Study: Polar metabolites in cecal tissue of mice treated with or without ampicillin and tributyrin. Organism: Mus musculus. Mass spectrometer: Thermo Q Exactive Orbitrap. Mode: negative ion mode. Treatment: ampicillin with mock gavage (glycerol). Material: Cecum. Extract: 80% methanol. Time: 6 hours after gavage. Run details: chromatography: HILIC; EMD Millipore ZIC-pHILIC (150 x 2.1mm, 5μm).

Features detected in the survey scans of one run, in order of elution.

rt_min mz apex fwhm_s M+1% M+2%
12.49 107.036 9.2e4 18 - -
12.49 182.046 8.8e4 16 12 -
12.49 173.057 8.3e4 16 - -
12.49 131.071 3.4e4 162 - -
12.52 135.031 3.4e4 23 - -
12.55 209.067 2.9e5 18 8 -
12.55 72.993 1.2e5 46 - -
12.55 118.966 3.4e4 107 - -
12.59 89.941 6.6e4 112 - -
12.59 236.005 4.8e4 41 - -
12.62 111.009 1.5e5 25 - -
12.65 152.996 2.9e5 16 - -
12.65 59.014 1.0e5 16 - -
12.65 217.108 6.2e4 14 - -
12.65 249.007 5.7e4 20 - -
12.65 197.013 4.3e4 20 - -
12.68 116.035 1.4e5 59 - -
12.68 376.118 1.2e5 14 18 -
12.68 195.998 5.5e4 47 - -
12.68 81.046 4.1e4 18 - -
12.72 111.009 1.6e5 12 - -
12.72 163.061 6.9e4 18 - -
12.76 638.162 4.8e4 12 21 8
12.78 59.014 1.4e5 12 - -
12.78 206.082 6.8e4 23 - -
12.79 447.115 3.7e4 14 - -
12.81 172.098 7.0e4 139 - -
12.81 368.095 3.8e4 16 - -
12.85 84.020 3.7e4 50 - -
12.85 442.127 4.8e4 12 19 -
12.85 563.141 3.9e4 23 28 -
12.88 132.030 2.3e5 15 - -
12.88 420.145 1.1e5 25 14 -
12.88 114.936 5.2e4 48 - -
12.88 222.041 4.3e4 15 - -
12.88 205.083 4.1e4 17 - -
12.88 78.959 3.8e4 25 - -
12.91 119.035 2.5e5 23 - -
12.91 191.056 9.0e4 17 - -
12.91 219.051 8.1e4 15 - -
